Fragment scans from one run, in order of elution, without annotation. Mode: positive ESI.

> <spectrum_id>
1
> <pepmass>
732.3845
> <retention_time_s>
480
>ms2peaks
mass=131.084, height=31
mass=193.090, height=27
mass=202.124, height=30
mass=205.085, height=43
mass=214.159, height=35
mass=219.067, height=35
mass=233.082, height=51
mass=239.090, height=33
mass=242.153, height=44
mass=257.104, height=31
mass=260.168, height=39
mass=261.156, height=26
mass=279.087, height=52
mass=279.154, height=35
mass=294.129, height=42
mass=297.096, height=33
mass=300.158, height=26
mass=306.167, height=51
mass=328.157, height=37
mass=346.163, height=44
mass=388.169, height=27
mass=391.296, height=45
mass=440.264, height=26
mass=477.320, height=36
mass=559.344, height=34
mass=620.336, height=35
mass=671.444, height=33
mass=671.491, height=32
mass=672.439, height=72
mass=673.459, height=28
mass=675.409, height=29
mass=728.470, height=33
mass=728.505, height=46
mass=729.001, height=37
mass=730.448, height=100
mass=730.520, height=66
//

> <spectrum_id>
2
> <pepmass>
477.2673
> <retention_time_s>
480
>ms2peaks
mass=123.956, height=5
mass=137.127, height=4
mass=153.054, height=100
mass=154.058, height=12
mass=171.064, height=12
mass=174.108, height=4
mass=193.050, height=8
mass=225.039, height=5
mass=253.066, height=19
mass=305.174, height=11
mass=346.816, height=5
mass=365.192, height=76
mass=366.195, height=15
mass=417.290, height=5
mass=474.352, height=4
mass=475.276, height=5
mass=475.356, height=6
//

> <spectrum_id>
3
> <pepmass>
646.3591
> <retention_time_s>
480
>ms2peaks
mass=137.011, height=11
mass=172.117, height=11
mass=174.127, height=16
mass=189.126, height=19
mass=205.086, height=25
mass=207.136, height=14
mass=213.074, height=28
mass=216.096, height=14
mass=216.137, height=33
mass=223.096, height=35
mass=234.148, height=30
mass=235.137, height=20
mass=244.135, height=32
mass=262.143, height=26
mass=280.154, height=42
mass=284.152, height=11
mass=298.163, height=14
mass=302.135, height=21
mass=335.226, height=12
mass=362.158, height=23
mass=414.261, height=44
mass=415.261, height=16
mass=423.202, height=29
mass=474.280, height=48
mass=475.285, height=30
mass=526.379, height=16
mass=527.387, height=13
mass=534.306, height=45
mass=535.320, height=47
mass=536.329, height=28
mass=537.336, height=15
mass=584.392, height=20
mass=586.405, height=100
mass=587.411, height=35
mass=590.397, height=21
mass=644.412, height=43
//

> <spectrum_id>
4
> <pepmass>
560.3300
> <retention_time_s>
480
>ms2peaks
mass=107.084, height=11
mass=151.075, height=28
mass=152.080, height=11
mass=162.130, height=20
mass=163.111, height=40
mass=179.070, height=26
mass=180.136, height=13
mass=190.122, height=30
mass=197.079, height=46
mass=208.132, height=22
mass=218.117, height=22
mass=234.116, height=21
mass=236.127, height=41
mass=237.137, height=11
mass=254.141, height=33
mass=255.143, height=12
mass=276.121, height=16
mass=303.157, height=22
mass=305.172, height=42
mass=334.128, height=31
mass=336.137, height=14
mass=386.231, height=16
mass=388.246, height=82
mass=389.250, height=19
mass=391.211, height=14
mass=446.253, height=39
mass=447.257, height=11
mass=448.271, height=60
mass=449.266, height=17
mass=451.237, height=14
mass=498.374, height=15
mass=500.371, height=100
mass=501.372, height=29
mass=502.309, height=11
mass=503.329, height=12
mass=558.375, height=71
//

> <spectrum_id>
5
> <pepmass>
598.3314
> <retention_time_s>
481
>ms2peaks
mass=133.079, height=53
mass=144.078, height=52
mass=149.131, height=55
mass=161.105, height=53
mass=179.003, height=45
mass=180.979, height=100
mass=195.007, height=54
mass=199.088, height=51
mass=211.088, height=46
mass=212.966, height=50
mass=213.006, height=41
mass=215.123, height=55
mass=224.845, height=60
mass=225.108, height=49
mass=229.010, height=62
mass=256.126, height=42
mass=281.100, height=53
mass=283.276, height=42
mass=286.299, height=47
mass=327.199, height=40
mass=343.245, height=46
mass=365.234, height=46
mass=385.148, height=42
mass=396.970, height=43
mass=412.217, height=43
mass=433.077, height=51
mass=472.392, height=41
mass=508.329, height=45
mass=523.271, height=43
mass=538.404, height=52
mass=544.073, height=41
mass=552.342, height=74
mass=590.510, height=48
mass=595.395, height=63
mass=596.611, height=42
mass=598.334, height=49
//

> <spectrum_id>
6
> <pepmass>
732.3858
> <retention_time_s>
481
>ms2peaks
mass=177.089, height=33
mass=187.075, height=55
mass=215.147, height=42
mass=226.172, height=37
mass=233.080, height=76
mass=242.121, height=29
mass=242.157, height=52
mass=261.158, height=37
mass=279.084, height=42
mass=279.161, height=29
mass=288.156, height=39
mass=294.140, height=46
mass=304.147, height=36
mass=306.167, height=47
mass=307.155, height=40
mass=309.140, height=32
mass=325.174, height=29
mass=388.187, height=29
mass=388.240, height=49
mass=391.278, height=100
mass=392.238, height=32
mass=440.229, height=38
mass=477.314, height=32
mass=478.341, height=39
mass=537.402, height=33
mass=560.305, height=51
mass=576.364, height=29
mass=612.416, height=31
mass=613.427, height=36
mass=621.355, height=51
mass=649.473, height=35
mass=668.186, height=31
mass=672.446, height=36
mass=673.453, height=30
mass=674.457, height=59
mass=730.524, height=42
//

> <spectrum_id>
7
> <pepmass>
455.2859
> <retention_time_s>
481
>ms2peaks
mass=97.045, height=12
mass=105.070, height=14
mass=109.063, height=11
mass=109.102, height=12
mass=125.060, height=12
mass=131.073, height=10
mass=135.044, height=14
mass=142.991, height=10
mass=143.083, height=17
mass=153.054, height=100
mass=154.056, height=14
mass=156.874, height=7
mass=171.063, height=12
mass=172.218, height=16
mass=192.986, height=16
mass=235.085, height=14
mass=252.884, height=13
mass=262.097, height=12
mass=269.128, height=6
mass=270.740, height=7
mass=272.892, height=8
mass=284.044, height=11
mass=331.153, height=8
mass=356.207, height=8
mass=394.156, height=15
mass=431.289, height=12
mass=436.255, height=10
//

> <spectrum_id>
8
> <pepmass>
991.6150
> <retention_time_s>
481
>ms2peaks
mass=116.057, height=5
mass=153.060, height=5
mass=156.060, height=5
mass=171.073, height=5
mass=172.115, height=8
mass=259.240, height=5
mass=259.965, height=5
mass=267.049, height=4
mass=288.032, height=5
mass=297.838, height=4
mass=317.031, height=4
mass=327.102, height=4
mass=333.028, height=5
mass=364.335, height=5
mass=365.194, height=16
mass=366.207, height=6
mass=369.321, height=5
mass=377.296, height=4
mass=382.688, height=5
mass=396.221, height=5
mass=396.887, height=5
mass=415.094, height=5
mass=441.136, height=4
mass=471.091, height=5
mass=472.034, height=5
mass=472.332, height=5
mass=473.114, height=7
mass=474.137, height=5
mass=476.109, height=4
mass=477.316, height=100
mass=478.317, height=44
mass=479.320, height=13
mass=537.397, height=24
mass=538.404, height=13
mass=539.362, height=4
mass=539.412, height=7
//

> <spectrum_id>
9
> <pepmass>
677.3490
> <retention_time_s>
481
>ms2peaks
mass=125.020, height=28
mass=144.970, height=45
mass=172.121, height=43
mass=177.051, height=35
mass=189.091, height=28
mass=194.088, height=28
mass=205.089, height=29
mass=209.083, height=39
mass=216.152, height=32
mass=249.107, height=31
mass=256.043, height=31
mass=279.090, height=52
mass=298.281, height=35
mass=307.100, height=38
mass=335.236, height=31
mass=336.932, height=34
mass=347.220, height=28
mass=384.309, height=28
mass=391.139, height=29
mass=393.150, height=29
mass=411.324, height=28
mass=446.284, height=35
mass=463.906, height=35
mass=505.278, height=77
mass=506.266, height=32
mass=508.203, height=28
mass=537.492, height=28
mass=545.434, height=32
mass=598.887, height=34
mass=611.478, height=28
mass=617.407, height=67
mass=618.406, height=54
mass=621.418, height=33
mass=674.403, height=36
mass=674.468, height=35
mass=675.464, height=100
//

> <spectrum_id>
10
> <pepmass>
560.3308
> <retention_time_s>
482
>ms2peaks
mass=161.059, height=14
mass=162.126, height=10
mass=163.112, height=20
mass=179.069, height=16
mass=180.142, height=17
mass=181.122, height=11
mass=190.122, height=30
mass=191.124, height=13
mass=197.079, height=75
mass=208.133, height=27
mass=209.135, height=14
mass=218.118, height=10
mass=219.117, height=10
mass=234.113, height=16
mass=236.130, height=34
mass=237.131, height=17
mass=252.122, height=13
mass=254.137, height=51
mass=255.140, height=12
mass=276.118, height=21
mass=303.161, height=17
mass=304.162, height=13
mass=305.173, height=31
mass=334.126, height=16
mass=386.225, height=16
mass=388.242, height=60
mass=389.250, height=15
mass=390.251, height=9
mass=446.250, height=25
mass=448.265, height=51
mass=449.274, height=19
mass=498.354, height=10
mass=500.371, height=100
mass=501.376, height=28
mass=502.379, height=17
mass=558.375, height=43
//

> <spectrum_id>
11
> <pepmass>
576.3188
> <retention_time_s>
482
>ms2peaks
mass=107.070, height=49
mass=122.097, height=99
mass=133.088, height=55
mass=150.031, height=71
mass=151.032, height=48
mass=153.052, height=45
mass=179.107, height=55
mass=184.889, height=57
mass=192.179, height=69
mass=197.122, height=56
mass=217.083, height=48
mass=234.139, height=41
mass=240.967, height=87
mass=242.970, height=55
mass=259.856, height=45
mass=328.233, height=43
mass=346.156, height=56
mass=361.189, height=62
mass=389.118, height=49
mass=393.875, height=49
mass=403.251, height=59
mass=409.154, height=56
mass=410.150, height=100
mass=421.239, height=60
mass=499.386, height=57
mass=569.328, height=51
mass=573.294, height=46
mass=573.450, height=54
mass=574.363, height=85
mass=574.436, height=46
mass=574.697, height=60
//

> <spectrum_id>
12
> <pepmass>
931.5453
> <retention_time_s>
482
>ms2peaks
mass=153.054, height=12
mass=171.065, height=14
mass=365.192, height=7
mass=477.317, height=100
mass=478.321, height=30
mass=479.323, height=9
//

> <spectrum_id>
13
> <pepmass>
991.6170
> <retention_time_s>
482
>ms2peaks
mass=153.055, height=14
mass=154.056, height=4
mass=171.066, height=10
mass=365.191, height=7
mass=366.201, height=4
mass=474.110, height=4
mass=477.319, height=100
mass=478.323, height=28
mass=479.327, height=7
mass=537.394, height=12
mass=538.425, height=4
//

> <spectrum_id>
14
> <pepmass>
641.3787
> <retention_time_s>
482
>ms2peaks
mass=121.009, height=18
mass=126.097, height=12
mass=137.008, height=20
mass=150.087, height=13
mass=153.055, height=26
mass=157.101, height=12
mass=171.061, height=19
mass=189.118, height=14
mass=190.119, height=12
mass=207.074, height=12
mass=217.121, height=16
mass=233.111, height=12
mass=234.152, height=20
mass=272.183, height=12
mass=280.158, height=22
mass=282.904, height=12
mass=283.264, height=22
mass=335.191, height=17
mass=355.159, height=12
mass=357.180, height=19
mass=373.284, height=14
mass=389.190, height=15
mass=469.305, height=18
mass=471.083, height=14
mass=476.797, height=13
mass=477.319, height=100
mass=478.321, height=38
mass=554.370, height=13
mass=554.848, height=13
mass=572.376, height=21
mass=576.901, height=12
mass=581.437, height=27
mass=582.370, height=13
mass=584.384, height=18
mass=615.535, height=13
mass=639.393, height=18
//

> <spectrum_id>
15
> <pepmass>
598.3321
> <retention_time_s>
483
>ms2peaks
mass=158.959, height=75
mass=164.985, height=73
mass=171.120, height=73
mass=184.914, height=97
mass=194.999, height=68
mass=196.970, height=83
mass=198.998, height=91
mass=210.993, height=63
mass=225.117, height=97
mass=256.868, height=68
mass=258.997, height=98
mass=262.077, height=61
mass=263.116, height=59
mass=272.044, height=64
mass=294.304, height=59
mass=306.169, height=68
mass=306.873, height=93
mass=316.052, height=76
mass=329.229, height=59
mass=330.331, height=73
mass=365.217, height=68
mass=376.075, height=68
mass=382.003, height=76
mass=400.981, height=73
mass=465.239, height=59
mass=530.369, height=75
mass=532.883, height=81
mass=537.413, height=85
mass=538.396, height=63
mass=539.325, height=80
mass=562.365, height=78
mass=580.647, height=63
mass=595.340, height=68
mass=595.383, height=100
mass=595.574, height=64
mass=596.614, height=68
//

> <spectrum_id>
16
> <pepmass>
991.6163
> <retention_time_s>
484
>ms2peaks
mass=137.154, height=6
mass=149.133, height=6
mass=153.055, height=13
mass=158.965, height=5
mass=171.063, height=13
mass=207.182, height=6
mass=226.950, height=5
mass=227.962, height=5
mass=243.932, height=6
mass=253.064, height=5
mass=291.158, height=5
mass=293.349, height=5
mass=305.163, height=5
mass=328.904, height=5
mass=364.897, height=5
mass=387.111, height=5
mass=397.160, height=5
mass=417.297, height=14
mass=430.934, height=5
mass=431.091, height=5
mass=447.390, height=6
mass=471.115, height=5
mass=473.120, height=5
mass=474.122, height=8
mass=475.084, height=5
mass=475.494, height=5
mass=477.319, height=100
mass=478.320, height=35
mass=479.324, height=22
mass=504.240, height=5
mass=536.598, height=6
mass=537.399, height=22
mass=538.403, height=15
mass=605.170, height=5
mass=687.501, height=5
mass=852.606, height=5
//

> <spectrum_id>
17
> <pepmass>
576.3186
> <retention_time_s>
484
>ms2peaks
mass=122.102, height=73
mass=135.116, height=56
mass=163.150, height=47
mass=165.086, height=48
mass=188.946, height=54
mass=193.078, height=49
mass=226.954, height=53
mass=238.081, height=52
mass=240.965, height=61
mass=247.163, height=47
mass=248.128, height=58
mass=288.231, height=58
mass=288.316, height=56
mass=308.339, height=60
mass=346.786, height=44
mass=354.870, height=52
mass=372.167, height=63
mass=379.215, height=42
mass=405.248, height=54
mass=405.945, height=47
mass=409.134, height=48
mass=410.138, height=65
mass=410.166, height=48
mass=415.780, height=54
mass=466.266, height=53
mass=472.336, height=54
mass=473.487, height=65
mass=501.326, height=53
mass=517.432, height=49
mass=542.829, height=53
mass=568.853, height=54
mass=573.439, height=82
mass=573.491, height=56
mass=574.406, height=100
mass=574.497, height=47
mass=574.768, height=44
//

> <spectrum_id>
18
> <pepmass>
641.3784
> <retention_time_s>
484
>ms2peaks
mass=121.013, height=31
mass=137.007, height=31
mass=142.872, height=15
mass=155.018, height=13
mass=159.120, height=12
mass=162.094, height=14
mass=171.068, height=18
mass=189.088, height=13
mass=200.976, height=12
mass=209.077, height=16
mass=213.073, height=17
mass=232.133, height=19
mass=235.133, height=13
mass=242.118, height=19
mass=253.078, height=15
mass=255.223, height=19
mass=278.143, height=20
mass=293.169, height=18
mass=302.206, height=12
mass=305.174, height=19
mass=317.183, height=46
mass=318.199, height=21
mass=335.194, height=16
mass=365.202, height=20
mass=389.248, height=28
mass=391.302, height=21
mass=417.297, height=16
mass=477.317, height=100
mass=478.320, height=25
mass=479.315, height=17
mass=498.154, height=14
mass=529.312, height=19
mass=535.328, height=16
mass=555.444, height=13
mass=584.388, height=17
mass=639.396, height=25
//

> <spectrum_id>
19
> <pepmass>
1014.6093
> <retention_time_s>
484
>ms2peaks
mass=122.873, height=5
mass=126.097, height=6
mass=141.088, height=5
mass=181.118, height=5
mass=191.124, height=5
mass=226.957, height=11
mass=228.098, height=7
mass=243.946, height=5
mass=307.762, height=7
mass=320.869, height=7
mass=343.208, height=5
mass=344.252, height=5
mass=347.379, height=6
mass=388.239, height=8
mass=398.693, height=5
mass=437.448, height=5
mass=439.146, height=6
mass=448.275, height=8
mass=449.270, height=5
mass=477.316, height=21
mass=478.322, height=10
mass=478.672, height=6
mass=479.327, height=8
mass=500.368, height=17
mass=503.352, height=7
mass=520.429, height=5
mass=537.407, height=5
mass=546.964, height=5
mass=556.399, height=5
mass=558.378, height=7
mass=560.390, height=100
mass=561.395, height=30
mass=562.390, height=8
mass=563.354, height=8
mass=563.368, height=8
mass=597.407, height=5
//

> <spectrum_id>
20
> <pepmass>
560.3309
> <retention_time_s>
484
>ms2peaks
mass=106.070, height=13
mass=107.049, height=14
mass=134.035, height=13
mass=145.102, height=28
mass=158.968, height=14
mass=162.127, height=30
mass=163.110, height=20
mass=164.110, height=15
mass=179.071, height=23
mass=179.109, height=15
mass=190.122, height=32
mass=190.169, height=17
mass=191.123, height=33
mass=197.080, height=19
mass=209.119, height=33
mass=216.101, height=45
mass=234.115, height=21
mass=236.127, height=96
mass=252.128, height=20
mass=254.137, height=32
mass=276.122, height=23
mass=279.092, height=16
mass=303.164, height=19
mass=305.164, height=24
mass=336.147, height=42
mass=386.232, height=25
mass=388.243, height=88
mass=389.244, height=17
mass=447.482, height=13
mass=448.265, height=100
mass=449.261, height=18
mass=500.369, height=91
mass=501.376, height=34
mass=503.328, height=17
mass=504.332, height=16
mass=523.462, height=13
//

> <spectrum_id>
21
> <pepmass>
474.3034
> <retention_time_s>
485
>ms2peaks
mass=97.027, height=10
mass=97.059, height=10
mass=107.048, height=11
mass=108.880, height=10
mass=116.052, height=16
mass=117.055, height=18
mass=118.052, height=10
mass=125.059, height=23
mass=135.043, height=39
mass=145.016, height=10
mass=148.085, height=11
mass=153.055, height=100
mass=154.063, height=12
mass=158.960, height=10
mass=171.064, height=78
mass=171.109, height=10
mass=172.082, height=18
mass=172.116, height=52
mass=173.128, height=9
mass=174.107, height=9
mass=187.020, height=10
mass=193.045, height=15
mass=232.102, height=10
mass=250.105, height=28
mass=270.017, height=15
mass=301.175, height=11
mass=305.169, height=36
mass=327.372, height=9
mass=337.981, height=12
mass=362.227, height=49
mass=363.235, height=35
mass=365.194, height=75
mass=366.194, height=20
mass=417.298, height=35
mass=418.307, height=15
mass=472.756, height=11
//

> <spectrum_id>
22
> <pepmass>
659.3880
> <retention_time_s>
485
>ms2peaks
mass=122.100, height=20
mass=139.126, height=44
mass=209.106, height=19
mass=223.145, height=50
mass=226.951, height=20
mass=230.119, height=31
mass=251.144, height=25
mass=252.140, height=22
mass=269.152, height=93
mass=270.157, height=21
mass=278.135, height=25
mass=292.150, height=21
mass=305.149, height=25
mass=306.202, height=21
mass=333.144, height=100
mass=334.128, height=31
mass=353.209, height=36
mass=375.365, height=20
mass=381.272, height=42
mass=386.219, height=25
mass=417.270, height=61
mass=418.259, height=25
mass=445.269, height=21
mass=463.282, height=34
mass=465.330, height=66
mass=467.336, height=30
mass=487.312, height=35
mass=547.334, height=99
mass=548.328, height=39
mass=549.332, height=31
mass=577.449, height=36
mass=599.439, height=49
mass=599.563, height=21
mass=600.444, height=49
mass=601.440, height=26
mass=657.490, height=20
//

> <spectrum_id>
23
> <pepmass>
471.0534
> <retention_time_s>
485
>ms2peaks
mass=97.063, height=10
mass=107.050, height=9
mass=116.052, height=64
mass=117.053, height=9
mass=118.048, height=11
mass=128.141, height=11
mass=129.986, height=10
mass=135.039, height=10
mass=136.115, height=9
mass=142.047, height=12
mass=150.087, height=9
mass=153.050, height=14
mass=155.130, height=11
mass=155.199, height=9
mass=164.982, height=13
mass=171.065, height=21
mass=172.115, height=100
mass=173.118, height=29
mass=182.119, height=20
mass=183.124, height=9
mass=184.892, height=9
mass=187.131, height=9
mass=190.871, height=8
mass=195.137, height=9
mass=210.111, height=9
mass=218.064, height=9
mass=232.093, height=8
mass=236.043, height=8
mass=270.030, height=13
mass=288.032, height=13
mass=302.911, height=9
mass=318.002, height=9
mass=362.229, height=47
mass=363.240, height=12
mass=401.264, height=10
mass=469.363, height=9
//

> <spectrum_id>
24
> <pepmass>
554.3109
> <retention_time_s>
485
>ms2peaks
mass=129.990, height=11
mass=162.132, height=8
mass=185.886, height=8
mass=206.115, height=8
mass=234.109, height=15
mass=235.240, height=8
mass=252.124, height=9
mass=275.132, height=10
mass=279.155, height=10
mass=293.052, height=9
mass=294.157, height=9
mass=297.096, height=9
mass=302.219, height=11
mass=303.204, height=9
mass=390.702, height=9
mass=391.283, height=100
mass=392.282, height=31
mass=423.240, height=10
mass=443.279, height=8
mass=450.945, height=9
mass=451.313, height=9
mass=517.324, height=8
mass=551.642, height=11
mass=551.740, height=8
mass=552.307, height=9
mass=552.351, height=10
mass=552.379, height=21
mass=552.582, height=9
mass=552.624, height=12
//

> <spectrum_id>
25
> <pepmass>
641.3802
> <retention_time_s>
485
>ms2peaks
mass=121.015, height=8
mass=137.006, height=15
mass=149.058, height=11
mass=161.064, height=8
mass=163.076, height=9
mass=171.010, height=9
mass=174.130, height=8
mass=181.046, height=10
mass=194.948, height=10
mass=213.071, height=19
mass=214.119, height=12
mass=216.140, height=8
mass=231.198, height=10
mass=232.132, height=19
mass=243.122, height=11
mass=273.949, height=8
mass=284.271, height=18
mass=295.031, height=10
mass=317.185, height=27
mass=318.193, height=13
mass=330.175, height=10
mass=358.192, height=8
mass=412.246, height=8
mass=418.203, height=9
mass=422.171, height=8
mass=458.767, height=9
mass=469.294, height=9
mass=474.284, height=8
mass=477.319, height=100
mass=477.364, height=12
mass=478.320, height=36
mass=525.367, height=9
mass=529.327, height=16
mass=584.383, height=11
mass=625.111, height=9
mass=639.417, height=9
//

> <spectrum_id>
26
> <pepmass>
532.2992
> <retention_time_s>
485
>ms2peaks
mass=129.986, height=61
mass=143.020, height=64
mass=154.973, height=72
mass=158.967, height=69
mass=166.089, height=100
mass=178.133, height=97
mass=183.011, height=74
mass=184.886, height=64
mass=194.060, height=70
mass=194.990, height=77
mass=196.173, height=59
mass=209.005, height=74
mass=217.098, height=85
mass=242.155, height=75
mass=248.062, height=64
mass=254.247, height=77
mass=270.819, height=67
mass=279.188, height=74
mass=325.990, height=97
mass=329.228, height=67
mass=330.241, height=66
mass=373.913, height=62
mass=419.233, height=62
mass=447.381, height=66
mass=473.409, height=57
mass=478.506, height=57
mass=482.253, height=85
mass=495.426, height=79
mass=529.306, height=70
mass=529.382, height=82
mass=529.412, height=82
mass=529.494, height=61
//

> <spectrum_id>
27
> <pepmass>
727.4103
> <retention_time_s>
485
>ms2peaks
mass=122.104, height=22
mass=153.047, height=21
mass=161.024, height=21
mass=169.059, height=25
mass=171.062, height=25
mass=187.129, height=24
mass=198.084, height=22
mass=216.111, height=28
mass=223.142, height=21
mass=229.177, height=22
mass=244.138, height=26
mass=252.879, height=40
mass=269.147, height=40
mass=272.201, height=27
mass=287.136, height=24
mass=290.204, height=25
mass=297.203, height=25
mass=316.197, height=24
mass=326.835, height=23
mass=334.136, height=25
mass=343.206, height=40
mass=361.214, height=58
mass=371.159, height=52
mass=388.247, height=100
mass=389.249, height=36
mass=391.277, height=37
mass=442.261, height=22
mass=477.323, height=47
mass=479.342, height=24
mass=480.376, height=27
mass=518.184, height=24
mass=537.395, height=26
mass=555.334, height=22
mass=615.361, height=22
mass=620.056, height=26
mass=687.392, height=25
//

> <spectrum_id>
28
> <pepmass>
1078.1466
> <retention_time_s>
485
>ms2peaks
mass=203.254, height=52
mass=219.117, height=59
mass=223.079, height=56
mass=227.050, height=59
mass=259.173, height=64
mass=281.046, height=54
mass=285.005, height=100
mass=286.036, height=48
mass=294.941, height=58
mass=297.079, height=51
mass=299.050, height=68
mass=300.070, height=54
mass=320.908, height=54
mass=326.325, height=53
mass=341.018, height=63
mass=342.018, height=57
mass=355.066, height=72
mass=356.071, height=93
mass=357.080, height=96
mass=359.025, height=74
mass=361.015, height=60
mass=362.923, height=51
mass=372.118, height=80
mass=373.097, height=75
mass=401.953, height=65
mass=416.766, height=56
mass=445.105, height=49
mass=454.392, height=65
mass=462.920, height=48
mass=484.130, height=56
mass=537.404, height=52
mass=560.391, height=58
mass=664.764, height=49
mass=668.417, height=48
mass=785.153, height=53
mass=1054.567, height=57
//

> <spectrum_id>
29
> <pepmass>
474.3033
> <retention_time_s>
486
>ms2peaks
mass=97.026, height=31
mass=97.075, height=13
mass=107.974, height=16
mass=116.052, height=66
mass=124.849, height=16
mass=125.064, height=12
mass=128.150, height=13
mass=135.002, height=21
mass=135.046, height=17
mass=152.958, height=16
mass=153.054, height=24
mass=154.060, height=14
mass=155.109, height=18
mass=171.064, height=15
mass=172.115, height=79
mass=173.117, height=12
mass=174.992, height=12
mass=176.110, height=16
mass=236.034, height=15
mass=243.230, height=12
mass=244.978, height=15
mass=248.090, height=35
mass=249.047, height=14
mass=250.107, height=15
mass=250.992, height=15
mass=288.025, height=14
mass=301.987, height=13
mass=343.186, height=17
mass=361.205, height=17
mass=362.227, height=100
mass=363.230, height=47
mass=364.234, height=13
mass=365.195, height=26
mass=424.956, height=15
mass=468.667, height=20
mass=472.343, height=21
//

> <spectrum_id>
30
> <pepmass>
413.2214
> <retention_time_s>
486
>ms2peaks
mass=109.029, height=21
mass=128.956, height=12
mass=146.889, height=7
mass=154.961, height=17
mass=171.003, height=19
mass=185.157, height=18
mass=189.017, height=36
mass=190.017, height=18
mass=207.031, height=22
mass=245.839, height=13
mass=259.843, height=15
mass=297.120, height=20
mass=301.142, height=100
mass=302.142, height=41
mass=303.137, height=16
mass=304.212, height=6
mass=304.309, height=16
mass=339.986, height=5
mass=353.156, height=19
mass=369.267, height=12
mass=371.166, height=12
mass=389.166, height=17
mass=398.387, height=15
mass=410.501, height=12
mass=411.332, height=19
//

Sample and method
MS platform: maXis
Study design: Spectral library of NIH Natural Product Library compounds, each acquired as a single pure compound at 10 µM in methanol by LC-MS/MS. There is no biological comparison; the runs serve as reference spectra.
Sample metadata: material: natural product library compound MLS000736497; method: Bruker maXis qTOF, positive ESI, C18 reversed phase LC-MS/MS; run type: standard
Project: NIH Natural Products Library
Repository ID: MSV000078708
